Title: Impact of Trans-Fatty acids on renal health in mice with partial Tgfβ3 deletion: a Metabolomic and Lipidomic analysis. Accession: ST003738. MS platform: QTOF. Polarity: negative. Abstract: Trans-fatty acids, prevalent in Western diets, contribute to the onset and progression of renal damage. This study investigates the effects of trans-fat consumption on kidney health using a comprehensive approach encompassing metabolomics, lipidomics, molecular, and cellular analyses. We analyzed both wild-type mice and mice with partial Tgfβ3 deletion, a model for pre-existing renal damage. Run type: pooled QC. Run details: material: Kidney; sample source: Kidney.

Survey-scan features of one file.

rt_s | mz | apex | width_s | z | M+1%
1963 | 275.903 | 1.2e3 | 14 | - | -
1963 | 274.863 | 1.2e3 | 130 | - | -
1963 | 602.794 | 1.1e3 | 6 | - | -
1963 | 267.933 | 1.1e3 | 11 | - | -
1963 | 303.913 | 1.0e3 | 26 | - | -
1963 | 116.897 | 9.3e2 | 10 | - | -
1964 | 191.947 | 3.5e3 | 9 | - | -
1964 | 166.994 | 3.4e3 | 12 | - | -
1964 | 164.928 | 3.2e3 | 12 | - | -
1964 | 162.983 | 2.9e3 | 13 | - | -
1964 | 217.861 | 2.5e3 | 14 | - | -
1964 | 372.900 | 2.3e3 | 7 | - | -
1964 | 262.859 | 2.1e3 | 13 | - | -
1964 | 86.977 | 1.8e3 | 10 | - | -
1964 | 129.881 | 1.8e3 | 13 | - | -
1964 | 178.951 | 1.6e3 | 10 | - | -
1964 | 148.955 | 1.6e3 | 11 | - | -
1964 | 379.976 | 1.5e3 | 5 | - | -
1964 | 508.875 | 1.4e3 | 16 | - | -
1964 | 122.033 | 1.4e3 | 7 | - | -
1964 | 308.906 | 1.4e3 | 22 | - | -
1964 | 576.861 | 1.4e3 | 13 | - | -
1964 | 644.848 | 1.2e3 | 158 | - | -
1964 | 122.931 | 1.1e3 | 24 | - | -
1964 | 881.946 | 1.1e3 | 644 | - | -
1964 | 421.838 | 1.1e3 | 5 | - | -
1964 | 248.884 | 9.3e2 | 12 | - | -
1965 | 393.114 | 1.8e3 | 7 | - | -
1965 | 524.041 | 1.7e3 | 6 | - | -
1965 | 294.984 | 1.7e3 | 18 | - | -
1965 | 170.988 | 1.6e3 | 44 | - | -
1965 | 514.011 | 1.5e3 | 4 | - | -
1965 | 412.981 | 1.3e3 | 62 | - | -
1965 | 605.159 | 1.1e3 | 15 | - | -
1965 | 166.924 | 1.1e3 | 10 | - | -
1965 | 840.954 | 1.1e3 | 14 | - | -
1965 | 141.936 | 9.9e2 | 31 | - | -
1966 | 456.007 | 2.0e3 | 6 | - | -
1966 | 469.988 | 1.4e3 | 4 | - | -
1966 | 165.979 | 1.4e3 | 62 | - | -
1966 | 61.989 | 1.3e3 | 18 | - | -
1966 | 113.941 | 1.2e3 | 52 | - | -
1966 | 480.016 | 1.1e3 | 6 | - | -
1966 | 353.201 | 1.1e3 | 16 | - | -
1966 | 213.916 | 1.1e3 | 12 | - | -
1966 | 425.062 | 1.0e3 | 5 | - | -
1966 | 290.986 | 1.0e3 | 20 | - | -
1966 | 297.153 | 1.0e3 | 17 | - | -
1966 | 662.088 | 9.8e2 | 8 | - | -
1966 | 890.951 | 9.7e2 | 16 | - | -
1966 | 392.887 | 9.5e2 | 15 | - | -
1967 | 383.982 | 3.7e3 | 8 | 1 | 30
1967 | 307.856 | 3.5e3 | 18 | - | -
1967 | 128.878 | 2.8e3 | 13 | - | -
1967 | 173.871 | 2.1e3 | 13 | - | -
1967 | 218.868 | 1.9e3 | 15 | - | -
1967 | 458.002 | 1.7e3 | 7 | - | -
1967 | 170.871 | 1.6e3 | 14 | - | -
1967 | 406.862 | 1.4e3 | 9 | - | -
1967 | 264.964 | 1.3e3 | 8 | - | -
1967 | 172.867 | 1.3e3 | 13 | - | -
1967 | 738.957 | 1.3e3 | 21 | - | -
1967 | 172.990 | 1.2e3 | 19 | - | -
1967 | 375.843 | 1.2e3 | 10 | - | -
1967 | 293.986 | 1.2e3 | 44 | - | -
1967 | 263.871 | 1.1e3 | 24 | - | -
1967 | 788.954 | 1.1e3 | 25 | - | -
1967 | 888.946 | 1.0e3 | 25 | - | -
1967 | 123.877 | 1.0e3 | 7 | - | -
1967 | 472.970 | 9.6e2 | 20 | - | -
1967 | 672.958 | 9.4e2 | 23 | - | -
1967 | 938.941 | 9.3e2 | 20 | - | -
1968 | 135.903 | 3.3e3 | 15 | - | -
1968 | 338.872 | 3.2e3 | 13 | - | -
1968 | 228.990 | 2.6e3 | 20 | - | -
1968 | 373.953 | 2.1e3 | 7 | - | -
1968 | 309.963 | 2.1e3 | 10 | - | -
1968 | 160.842 | 1.8e3 | 9 | - | -
1968 | 338.986 | 1.4e3 | 10 | - | -
1968 | 443.830 | 1.3e3 | 16 | - | -
1968 | 790.957 | 1.2e3 | 11 | - | -
1968 | 428.977 | 1.2e3 | 28 | - | -
1968 | 838.943 | 1.1e3 | 10 | - | -
1968 | 940.948 | 1.1e3 | 11 | - | -
1968 | 488.828 | 1.1e3 | 11 | - | -
1968 | 740.960 | 1.0e3 | 9 | - | -
1968 | 522.965 | 1.0e3 | 11 | - | -
1968 | 422.971 | 1.0e3 | 15 | - | -
1968 | 722.955 | 9.2e2 | 32 | - | -
1969 | 278.987 | 3.0e3 | 24 | - | -
1969 | 162.839 | 2.0e3 | 9 | - | -
1969 | 174.878 | 1.6e3 | 20 | - | -
1969 | 208.984 | 1.5e3 | 23 | - | -
1969 | 393.171 | 1.2e3 | 16 | - | -
1969 | 772.951 | 1.1e3 | 26 | - | -
1969 | 706.957 | 1.1e3 | 65 | - | -
1969 | 696.967 | 1.0e3 | 18 | - | -
1969 | 822.949 | 1.0e3 | 32 | - | -
1969 | 622.961 | 9.9e2 | 16 | - | -
1969 | 372.974 | 9.9e2 | 11 | - | -
1969 | 306.916 | 9.7e2 | 12 | - | -
1970 | 223.028 | 3.3e3 | 12 | 1 | 24
1970 | 420.841 | 2.3e3 | 15 | - | -
1970 | 344.979 | 1.7e3 | 21 | - | -
1970 | 154.991 | 1.7e3 | 39 | - | -
1970 | 850.951 | 1.5e3 | 617 | - | -
1970 | 500.976 | 1.5e3 | 43 | - | -
1970 | 137.900 | 1.3e3 | 12 | - | -
1970 | 439.887 | 1.2e3 | 33 | - | -
1970 | 514.892 | 1.2e3 | 16 | - | -
1970 | 650.866 | 1.1e3 | 14 | - | -
1970 | 225.898 | 1.1e3 | 16 | - | -
1970 | 268.983 | 9.4e2 | 47 | - | -
1970 | 796.959 | 9.4e2 | 27 | - | -
1970 | 248.938 | 9.2e2 | 6 | - | -
1971 | 394.975 | 3.0e3 | 29 | - | -
1971 | 129.976 | 1.9e3 | 16 | - | -
1971 | 462.975 | 1.6e3 | 22 | - | -
1971 | 98.939 | 1.4e3 | 30 | - | -
1971 | 624.963 | 1.3e3 | 64 | - | -
1971 | 116.929 | 1.1e3 | 25 | - | -
1971 | 704.973 | 9.3e2 | 22 | - | -
1972 | 384.935 | 2.6e3 | 23 | - | -
1972 | 550.973 | 2.2e3 | 42 | - | -
1972 | 574.969 | 1.2e3 | 89 | - | -
1972 | 912.941 | 1.1e3 | 42 | - | -
1972 | 760.964 | 1.0e3 | 38 | - | -
1973 | 168.990 | 3.5e3 | 41 | - | -
1973 | 452.922 | 2.7e3 | 16 | - | -
1973 | 588.897 | 2.1e3 | 16 | - | -
1973 | 666.838 | 1.5e3 | 39 | - | -
1973 | 956.962 | 1.3e3 | 732 | - | -
1973 | 196.921 | 1.2e3 | 40 | - | -
1973 | 804.965 | 9.7e2 | 47 | - | -
1973 | 904.961 | 9.3e2 | 33 | - | -
1974 | 656.885 | 1.5e3 | 15 | - | -
1974 | 754.970 | 1.1e3 | 28 | - | -
1974 | 724.870 | 9.7e2 | 15 | - | -
1975 | 520.909 | 2.4e3 | 22 | - | -
1975 | 742.953 | 2.1e3 | 96 | - | -
1975 | 800.956 | 1.9e3 | 64 | - | -
1975 | 826.956 | 1.7e3 | 86 | - | -
1975 | 143.936 | 1.2e3 | 11 | - | -
1975 | 143.948 | 1.0e3 | 16 | - | -
1975 | 810.963 | 1.0e3 | 38 | - | -
1976 | 598.853 | 1.6e3 | 34 | - | -
1976 | 526.975 | 1.2e3 | 65 | - | -
1976 | 454.975 | 1.1e3 | 52 | - | -
1976 | 736.825 | 1.0e3 | 26 | - | -
1976 | 656.962 | 1.0e3 | 58 | - | -
1977 | 464.878 | 1.7e3 | 33 | - | -
1977 | 876.952 | 1.5e3 | 85 | - | -
1977 | 710.968 | 1.3e3 | 90 | - | -
1978 | 831.950 | 1.3e3 | 66 | - | -
1978 | 250.145 | 9.5e2 | 35 | - | -
1979 | 842.947 | 1.4e3 | 129 | - | -
1979 | 734.825 | 1.0e3 | 33 | - | -
1979 | 746.782 | 1.0e3 | 33 | - | -
1980 | 600.852 | 1.4e3 | 33 | - | -
1980 | 926.948 | 1.2e3 | 101 | - | -
1980 | 546.817 | 1.1e3 | 32 | - | -
1980 | 268.896 | 9.6e2 | 41 | - | -
1981 | 895.945 | 3.0e3 | 59 | - | -
1981 | 862.947 | 1.2e3 | 67 | - | -
1982 | 668.838 | 1.3e3 | 29 | - | -
1982 | 540.820 | 1.3e3 | 34 | - | -
1983 | 676.793 | 1.2e3 | 37 | - | -
1983 | 492.908 | 1.2e3 | 17 | - | -
1983 | 892.944 | 1.0e3 | 94 | - | -
1984 | 130.941 | 3.0e3 | 93 | - | -
1984 | 476.832 | 2.3e3 | 32 | - | -
1984 | 976.945 | 9.8e2 | 36 | - | -
1985 | 326.878 | 1.5e3 | 35 | - | -
1985 | 408.844 | 1.4e3 | 32 | - | -
1985 | 165.979 | 1.1e3 | 27 | - | -
1985 | 116.879 | 9.7e2 | 13 | - | -
1985 | 624.763 | 9.4e2 | 29 | - | -
1985 | 140.885 | 9.1e2 | 10 | - | -
1986 | 194.924 | 3.0e3 | 36 | - | -
1986 | 612.807 | 1.6e3 | 33 | - | -
1986 | 678.794 | 1.4e3 | 31 | - | -
1986 | 680.793 | 1.4e3 | 32 | - | -
1986 | 542.905 | 1.1e3 | 23 | - | -
1986 | 642.897 | 1.1e3 | 23 | - | -
1987 | 342.855 | 3.3e3 | 31 | - | -
1987 | 805.984 | 3.1e3 | 1097 | - | -
1987 | 191.934 | 1.6e3 | 16 | - | -
1987 | 138.891 | 1.5e3 | 38 | - | -
1987 | 748.779 | 1.3e3 | 32 | - | -
1988 | 330.897 | 2.2e3 | 35 | - | -
1988 | 478.829 | 1.7e3 | 32 | - | -
1988 | 592.901 | 1.2e3 | 22 | - | -
1988 | 622.765 | 1.0e3 | 26 | - | -
1989 | 600.969 | 2.8e3 | 49 | - | -
1989 | 260.916 | 2.7e3 | 35 | - | -
1989 | 542.821 | 1.9e3 | 35 | - | -
1989 | 148.941 | 1.5e3 | 27 | - | -
1989 | 682.790 | 1.2e3 | 25 | - | -
1989 | 792.885 | 1.1e3 | 23 | - | -
1990 | 214.912 | 1.6e3 | 27 | - | -
